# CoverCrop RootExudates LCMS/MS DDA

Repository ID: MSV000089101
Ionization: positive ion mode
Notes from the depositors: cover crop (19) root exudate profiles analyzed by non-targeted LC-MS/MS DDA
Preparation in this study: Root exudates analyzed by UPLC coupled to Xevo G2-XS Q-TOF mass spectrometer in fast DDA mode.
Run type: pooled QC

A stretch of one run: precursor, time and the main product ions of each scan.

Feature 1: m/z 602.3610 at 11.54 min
INTENSE, >30%: m/z 147.109; 177.113; 196.864; 210.148; 229.048; 251.001; 295.189; 305.805; 313.271; 338.189; 343.131; 379.191; 405.195; 415.259; 424.211; 430.681; 432.282; 467.299; 469.106; 478.263; 540.435; 545.275; 545.412; 547.103; 584.507; 585.404; 586.114; 587.699

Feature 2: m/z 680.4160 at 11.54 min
INTENSE, >30%: m/z 680.426
MODERATE, 5-30%: m/z 465.004
FAINT, <5%: m/z 170.133; 175.133; 176.148; 235.795; 279.143; 295.208; 309.273; 315.091; 363.294; 374.224; 391.135; 394.161; 496.324; 517.549; 521.345; 524.777; 533.394; 544.336; 567.113; 578.328; 587.351; 603.969; 635.363; 640.013; 663.254

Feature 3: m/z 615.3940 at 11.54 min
INTENSE, >30%: m/z 615.398
MODERATE, 5-30%: m/z 133.084; 170.069; 174.125; 221.133; 228.035; 242.123; 259.155; 358.146; 372.232; 408.216; 415.320; 416.246; 458.381; 460.361; 484.339; 489.786; 510.127; 517.357; 569.320; 580.435
FAINT, <5%: m/z 171.109; 337.230; 429.308; 483.362; 599.996

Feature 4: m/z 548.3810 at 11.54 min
INTENSE, >30%: m/z 133.096; 209.166; 241.082; 265.233; 267.225; 288.125; 295.244; 307.195; 314.029; 339.686; 356.149; 364.273; 375.372; 378.241; 395.165; 429.758; 437.195; 453.313; 455.002; 466.303; 478.869; 486.707; 507.270; 514.370; 525.644; 530.322; 530.431; 538.030

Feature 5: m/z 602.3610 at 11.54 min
INTENSE, >30%: m/z 217.085; 275.141; 290.102; 292.203; 313.277; 349.113; 403.220; 432.289; 446.239; 483.384; 505.120; 517.320; 521.097; 555.360; 564.329; 566.475; 567.268; 573.286; 584.573; 585.468
MODERATE, 5-30%: m/z 117.052; 234.891; 272.138; 280.088; 304.111; 534.368; 547.024; 553.811

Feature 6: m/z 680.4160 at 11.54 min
INTENSE, >30%: m/z 680.424
MODERATE, 5-30%: m/z 252.268; 407.007; 587.307; 660.767; 669.392
FAINT, <5%: m/z 165.020; 169.086; 172.924; 177.123; 243.082; 264.131; 283.064; 309.185; 378.262; 393.222; 408.844; 473.289; 473.897; 496.378; 519.191; 548.159; 549.369; 593.513; 657.909; 663.502

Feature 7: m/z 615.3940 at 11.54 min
INTENSE, >30%: m/z 161.120; 163.055; 251.079; 263.023; 278.211; 354.891; 362.191; 415.252; 471.367; 486.296; 520.252; 534.318; 557.369; 578.392; 587.093; 587.505; 606.888
MODERATE, 5-30%: m/z 114.056; 133.087; 175.131; 301.078; 364.175; 400.196; 465.284; 468.891; 489.392; 532.326; 597.800

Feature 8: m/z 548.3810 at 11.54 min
INTENSE, >30%: m/z 123.089; 126.089; 127.035; 137.137; 145.118; 163.108; 205.093; 227.134; 258.989; 296.257; 390.901; 415.256; 424.679; 429.833; 466.974; 491.288; 509.654; 513.294; 518.321; 531.375

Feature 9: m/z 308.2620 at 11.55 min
INTENSE, >30%: m/z 83.084; 89.040; 98.979; 98.994; 107.088; 123.117; 131.092; 138.946; 152.106; 152.145; 165.114; 188.153; 207.208; 222.142; 227.077; 237.146; 239.149; 240.140; 280.107; 290.278

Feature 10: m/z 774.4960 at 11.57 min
INTENSE, >30%: m/z 101.056; 117.090; 191.184; 302.146; 352.320; 360.115; 382.273; 469.282; 513.304; 521.262; 548.267; 579.075; 584.136; 586.715; 590.283; 614.961; 619.407; 625.409; 652.936; 659.321; 721.409; 721.471; 721.511; 735.014; 739.607; 747.975

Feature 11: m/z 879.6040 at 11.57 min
INTENSE, >30%: m/z 879.607
MODERATE, 5-30%: m/z 852.467
FAINT, <5%: m/z 73.062; 221.176; 259.146; 451.248; 479.356; 548.769; 556.545; 633.883; 659.769; 693.552; 727.430; 728.466; 730.329; 737.473; 737.930; 743.397; 816.621; 847.540; 869.375

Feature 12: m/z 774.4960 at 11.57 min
INTENSE, >30%: m/z 774.489
MODERATE, 5-30%: m/z 158.097; 233.168; 247.046; 275.225; 282.800; 285.231; 327.280; 353.208; 425.720; 430.809; 438.789; 445.896; 467.323; 576.969; 583.382; 585.411; 604.106; 613.640; 632.913; 642.381; 650.725; 687.000; 734.956; 760.015; 766.160

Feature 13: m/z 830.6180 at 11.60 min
INTENSE, >30%: m/z 157.124; 215.165
MODERATE, 5-30%: m/z 133.086; 176.136; 216.155; 231.157; 273.211; 299.150; 305.255; 371.235; 421.252; 507.118; 517.334; 531.256; 557.063; 643.923; 666.229; 669.651; 694.422; 714.258; 714.916; 748.921; 764.410; 772.408; 778.511; 788.470; 812.207; 813.572

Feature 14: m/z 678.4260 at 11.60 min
INTENSE, >30%: m/z 133.093; 139.084; 254.247; 277.139; 302.007; 343.815; 345.189; 360.262; 367.296; 402.747; 404.138; 407.790; 422.120; 429.090; 449.315; 477.206; 499.198; 535.332; 546.498; 569.430; 596.964; 601.316; 617.482; 637.148; 638.357; 641.479; 641.842; 661.565

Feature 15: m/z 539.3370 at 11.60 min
INTENSE, >30%: m/z 133.084; 149.073; 166.132; 177.050; 302.221; 354.240; 378.284; 399.198; 404.977; 439.810; 457.127; 459.317; 479.366; 493.349; 494.235
MODERATE, 5-30%: m/z 140.067; 182.095; 283.267; 311.288; 317.977; 422.337; 428.269; 441.249; 460.281; 465.338; 471.309; 476.080; 495.379

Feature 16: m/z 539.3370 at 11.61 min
INTENSE, >30%: m/z 133.085; 196.170; 209.157; 256.268; 271.109; 284.302; 322.853; 366.043; 405.227; 440.831; 499.350; 539.334
MODERATE, 5-30%: m/z 195.128; 198.029; 207.138; 233.069; 242.108; 242.851; 255.131; 283.269; 295.165; 296.161; 313.282; 359.106; 405.181; 444.861; 456.348; 499.177

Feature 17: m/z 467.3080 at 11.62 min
INTENSE, >30%: m/z 427.210; 427.321
MODERATE, 5-30%: m/z 359.218; 385.174; 385.195; 385.858; 400.296; 467.301
FAINT, <5%: m/z 223.092; 254.831; 287.158; 291.240; 294.163; 345.187; 345.764; 385.256; 426.307

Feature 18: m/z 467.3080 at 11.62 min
INTENSE, >30%: m/z 427.207; 427.323
MODERATE, 5-30%: m/z 360.229; 385.175; 385.365; 403.187; 427.232
FAINT, <5%: m/z 211.041; 251.095; 385.203; 427.243; 432.206; 449.159

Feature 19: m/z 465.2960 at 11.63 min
INTENSE, >30%: m/z 101.056; 115.032; 136.048; 153.053; 170.991; 175.000; 205.078; 233.960; 259.082; 304.128; 321.241; 322.250; 345.233; 350.302; 371.277; 377.314; 381.234; 383.976; 384.204; 398.132; 419.314; 424.296; 425.212; 425.229; 425.278; 425.353; 428.938; 447.395

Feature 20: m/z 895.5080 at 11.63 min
INTENSE, >30%: m/z 895.503
MODERATE, 5-30%: m/z 293.225
FAINT, <5%: m/z 81.071; 231.125; 267.146; 302.069; 401.110; 492.309; 493.220; 515.548; 549.323; 582.377; 601.452; 621.332; 629.840; 653.417; 656.385; 659.403; 665.290; 698.420; 703.576; 721.948; 811.426; 837.548; 850.190; 859.713; 862.039; 886.459

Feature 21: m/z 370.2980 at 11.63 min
INTENSE, >30%: m/z 209.115; 219.104; 223.143; 245.072; 370.300
MODERATE, 5-30%: m/z 111.119; 132.099; 153.054; 158.063; 177.075; 178.054; 178.123; 179.062; 189.096; 201.099; 202.156; 229.186; 232.176; 239.978; 255.157; 263.147; 281.132; 308.072; 312.099; 329.180; 329.214; 330.280; 352.228

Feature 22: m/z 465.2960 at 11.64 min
INTENSE, >30%: m/z 133.093; 146.089; 232.162; 235.143; 250.081; 253.117; 264.033; 285.779; 297.038; 332.189; 369.401; 377.266; 402.382; 404.405; 411.384; 425.216
MODERATE, 5-30%: m/z 237.109; 256.967; 352.241; 378.286; 419.211; 421.315; 424.229; 425.164

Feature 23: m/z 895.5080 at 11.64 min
INTENSE, >30%: m/z 895.519
MODERATE, 5-30%: m/z 353.161; 369.214; 413.073; 421.886; 453.132; 455.289; 468.984; 495.101; 531.341; 572.386; 624.406; 632.401; 703.528; 721.241; 759.969; 764.178; 810.387; 814.685; 856.430; 859.127; 859.458; 868.506; 886.562

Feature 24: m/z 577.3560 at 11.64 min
INTENSE, >30%: m/z 133.088; 147.083; 147.107; 148.052; 163.069; 219.027; 265.101; 312.940; 321.098; 355.077; 375.077; 395.254; 401.262; 445.283; 464.022; 520.312; 520.380; 532.314; 547.841; 548.079; 562.340
MODERATE, 5-30%: m/z 189.094; 237.153; 267.192; 389.230; 404.034; 421.262; 536.643

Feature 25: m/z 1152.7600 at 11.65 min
INTENSE, >30%: m/z 173.047; 360.138; 396.150; 566.167; 811.443; 850.648; 1152.775
MODERATE, 5-30%: m/z 136.019; 234.101; 411.247; 627.077; 685.749; 758.405; 775.412; 808.430; 810.434; 810.482; 856.909; 867.017; 874.124; 882.630; 1037.185; 1085.268; 1113.142; 1144.688

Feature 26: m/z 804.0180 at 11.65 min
INTENSE, >30%: m/z 804.019
MODERATE, 5-30%: m/z 337.214; 665.755
FAINT, <5%: m/z 179.114; 340.158; 387.047; 401.156; 415.263; 419.727; 430.140; 481.035; 525.383; 532.931; 539.602; 549.053; 635.320; 658.422; 719.410; 721.919; 753.388; 769.237; 769.538; 786.619; 790.861

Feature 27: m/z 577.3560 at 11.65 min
INTENSE, >30%: m/z 531.329; 577.350
MODERATE, 5-30%: m/z 167.003; 177.111; 209.086; 251.144; 258.982; 265.110; 266.128; 281.148; 344.948; 366.263; 379.245; 379.256; 419.278; 419.414; 454.302; 475.736; 490.344; 492.473; 503.494; 504.439; 517.321; 518.323; 536.338; 553.214; 559.533; 560.378

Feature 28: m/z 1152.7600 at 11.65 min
INTENSE, >30%: m/z 1152.751
MODERATE, 5-30%: m/z 235.065; 338.101; 378.138; 396.155; 571.486; 627.382; 728.787; 747.942; 792.952; 792.997; 811.447; 893.054; 941.154; 1006.548; 1007.010; 1007.459; 1020.875; 1118.708; 1145.564

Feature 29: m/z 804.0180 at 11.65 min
INTENSE, >30%: m/z 804.022
MODERATE, 5-30%: m/z 264.198; 596.779; 671.011; 787.409
FAINT, <5%: m/z 374.206; 424.252; 439.194; 520.494; 522.664; 570.264; 582.892; 741.237; 781.966

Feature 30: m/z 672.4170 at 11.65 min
INTENSE, >30%: m/z 672.424
MODERATE, 5-30%: m/z 69.076; 117.094; 133.088; 175.135; 177.112; 246.292; 260.128; 272.139; 297.078; 335.214; 340.167; 415.179; 460.296; 518.348; 529.177; 553.307; 623.892; 631.475; 632.233; 642.913; 646.511; 650.420; 650.907; 654.523; 656.899; 661.483; 663.923

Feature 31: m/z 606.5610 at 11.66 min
INTENSE, >30%: m/z 224.239
MODERATE, 5-30%: m/z 142.159; 225.231; 238.261; 251.192; 336.335; 337.205; 436.411; 437.429; 459.034; 464.474; 469.309; 539.313; 566.478; 572.470; 587.705
FAINT, <5%: m/z 142.168; 281.224; 313.384; 339.112; 433.295; 434.323; 445.277; 450.431; 450.787; 451.425; 496.329; 590.090

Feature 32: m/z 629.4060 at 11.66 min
INTENSE, >30%: m/z 114.092; 168.136; 175.129; 195.061; 196.871; 233.192; 276.190; 301.078; 333.822; 357.069; 361.220; 416.265; 433.229; 463.109; 475.308; 503.466; 506.488; 510.829; 545.256; 545.275; 562.387; 572.343; 580.023; 591.692; 593.481; 606.712; 607.036; 607.390

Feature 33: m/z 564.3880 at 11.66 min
INTENSE, >30%: m/z 265.127; 307.204; 308.096; 347.115; 437.282; 524.373; 525.273
MODERATE, 5-30%: m/z 95.082; 151.152; 189.163; 203.132; 235.169; 308.179; 332.190; 345.295; 352.390; 353.278; 355.217; 368.789; 405.099; 420.228; 435.321; 441.793; 441.805; 504.299; 528.513; 547.420; 564.389

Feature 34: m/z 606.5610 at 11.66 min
INTENSE, >30%: m/z 224.233; 224.243; 450.432
MODERATE, 5-30%: m/z 101.096; 109.111; 142.152; 153.054; 225.232; 225.243; 226.258; 238.252; 239.271; 251.204; 252.267; 285.264; 305.213; 306.881; 427.134; 436.420; 454.077; 465.463; 481.002; 484.530; 520.338; 522.401; 566.245

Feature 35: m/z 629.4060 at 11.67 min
INTENSE, >30%: m/z 83.087; 133.087; 175.134; 244.167; 264.880; 266.139; 273.198; 283.214; 319.251; 345.145; 359.224; 368.135; 370.798; 371.895; 388.244; 404.246; 426.326; 431.757; 489.357; 500.356; 537.345; 548.954; 551.312; 554.849; 558.320; 584.864; 588.965; 599.383

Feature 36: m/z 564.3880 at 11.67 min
INTENSE, >30%: m/z 100.087; 171.120; 321.253; 355.723; 441.807; 504.580; 541.323; 543.345
MODERATE, 5-30%: m/z 85.101; 97.094; 99.054; 112.114; 117.088; 126.125; 168.066; 177.169; 181.046; 261.158; 306.190; 327.342; 345.913; 399.352; 407.311; 433.327; 437.273; 447.185; 522.382; 524.350

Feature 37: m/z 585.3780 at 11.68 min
INTENSE, >30%: m/z 117.090; 175.133; 186.115; 236.076; 246.051; 255.155; 258.255; 298.087; 320.207; 323.175; 361.268; 417.279; 430.213; 472.046; 472.892; 485.034; 488.250; 495.379; 504.318; 509.236; 512.291; 523.306; 540.299; 543.561; 545.346

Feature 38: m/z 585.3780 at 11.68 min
INTENSE, >30%: m/z 113.108; 117.089; 134.089; 177.115; 187.073; 192.111; 289.052; 329.215; 333.222; 354.698; 370.233; 381.393; 388.038; 389.209; 389.249; 415.332; 423.260; 439.346; 458.297; 459.080; 511.423; 526.270; 526.289; 545.262; 549.387; 551.406; 565.383; 568.494

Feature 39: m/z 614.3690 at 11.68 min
INTENSE, >30%: m/z 89.059; 133.084; 204.163; 213.106; 228.126; 307.308; 309.155; 327.209; 341.076; 357.287; 367.123; 371.232; 381.153; 396.123; 463.314; 469.272; 476.268; 484.329; 485.294; 487.312; 528.964; 552.340; 567.465; 573.393; 584.332; 585.328; 592.053; 592.381

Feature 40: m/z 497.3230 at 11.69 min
INTENSE, >30%: m/z 90.069; 457.276; 497.321
MODERATE, 5-30%: m/z 147.116; 159.112; 163.106; 215.943; 216.032; 217.193; 265.197; 303.100; 328.003; 337.210; 359.179; 381.277; 387.247; 395.319; 397.204; 442.116; 456.945; 457.295; 457.338; 480.401; 480.469

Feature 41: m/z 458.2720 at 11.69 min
INTENSE, >30%: m/z 184.894; 189.015; 190.967; 191.018; 193.084; 194.076; 213.010; 215.151; 231.108; 252.110; 262.131; 278.170; 283.134; 289.107; 295.080; 299.200; 315.155; 355.299; 357.251; 358.240; 369.274; 375.195; 417.222; 417.239; 417.287; 417.330; 418.307; 458.270

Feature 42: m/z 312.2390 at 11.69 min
INTENSE, >30%: m/z 98.988; 109.022; 137.064; 177.067; 185.120; 230.147; 257.198; 312.239
MODERATE, 5-30%: m/z 69.067; 79.052; 81.069; 95.015; 99.055; 109.094; 138.923; 145.061; 156.993; 176.114; 177.014; 181.093; 195.102; 240.124; 241.095; 268.153; 273.241; 283.229; 295.231; 297.125

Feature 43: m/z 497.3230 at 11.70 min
INTENSE, >30%: m/z 172.081; 210.092; 256.970; 300.231; 457.301; 457.327; 461.371
MODERATE, 5-30%: m/z 151.107; 175.026; 179.112; 222.090; 232.981; 241.989; 263.165; 286.815; 297.273; 330.159; 350.316; 369.311; 370.300; 371.159; 371.231; 407.122; 420.254; 426.338; 452.409; 453.337; 457.284

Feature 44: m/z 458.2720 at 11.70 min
INTENSE, >30%: m/z 171.004; 316.163
MODERATE, 5-30%: m/z 107.963; 109.106; 111.115; 133.087; 134.066; 135.117; 151.073; 162.141; 187.029; 228.958; 237.022; 240.099; 253.899; 315.154; 317.170; 332.161; 355.097; 356.431; 399.227; 401.254; 404.357; 413.404; 417.217; 421.264; 423.311; 440.335

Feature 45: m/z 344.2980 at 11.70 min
INTENSE, >30%: m/z 344.295
MODERATE, 5-30%: m/z 71.093; 109.098; 111.043; 112.052; 129.057; 133.101; 134.108; 144.095; 168.993; 201.089; 203.080; 203.863; 211.950; 217.111; 235.001; 241.112; 245.056; 256.206; 277.135; 302.245; 303.244; 303.275; 304.291; 326.248; 328.224

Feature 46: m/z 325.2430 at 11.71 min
INTENSE, >30%: m/z 284.294; 284.305
MODERATE, 5-30%: m/z 202.860; 227.080; 252.122; 285.104; 285.306
FAINT, <5%: m/z 125.092; 127.114; 174.857; 180.962; 181.091; 192.110; 209.172; 244.160; 273.258

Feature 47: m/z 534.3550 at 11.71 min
INTENSE, >30%: m/z 447.279; 448.280; 534.355
MODERATE, 5-30%: m/z 100.113; 131.100; 142.145; 160.141; 184.159; 201.059; 236.126; 263.165; 273.149; 307.174; 343.318; 361.283; 368.239; 372.210; 394.216; 400.321; 403.430; 417.144; 434.177; 448.298; 453.789; 493.259; 516.362; 518.308

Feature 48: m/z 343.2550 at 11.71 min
INTENSE, >30%: m/z 83.050; 101.059; 111.043; 111.048; 280.020; 298.257
MODERATE, 5-30%: m/z 55.057; 85.099; 112.051; 133.037; 152.042; 155.094; 161.032; 161.130; 187.058; 187.152; 188.142; 197.155; 205.182; 209.087; 223.126; 236.074; 237.065; 273.148; 287.214; 301.079; 301.092; 303.080

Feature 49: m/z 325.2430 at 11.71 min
INTENSE, >30%: m/z 284.298; 285.103; 285.303
MODERATE, 5-30%: m/z 91.021; 117.076; 126.098; 131.051; 155.040; 210.129; 213.148; 219.135; 240.163; 281.139; 290.100; 307.210
FAINT, <5%: m/z 138.051; 214.885; 266.183; 307.223; 308.228; 325.246

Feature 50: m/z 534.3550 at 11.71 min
INTENSE, >30%: m/z 142.158; 208.213; 220.058; 236.128; 237.142; 292.221; 299.332; 309.143; 312.347; 411.157; 426.318; 447.274
MODERATE, 5-30%: m/z 57.034; 96.098; 116.947; 213.157; 237.124; 257.104; 321.177; 330.177; 375.269; 405.271; 452.231; 461.355; 476.326; 488.311; 517.319; 517.462

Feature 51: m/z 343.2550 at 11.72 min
INTENSE, >30%: m/z 101.061; 111.041; 111.049; 129.054; 242.139
MODERATE, 5-30%: m/z 82.885; 83.047; 105.076; 111.032; 119.015; 135.119; 145.049; 159.117; 171.878; 194.010; 200.983; 212.940; 219.069; 237.110; 250.106; 267.136; 280.142; 302.078; 302.238; 303.080; 303.130; 303.230; 304.191
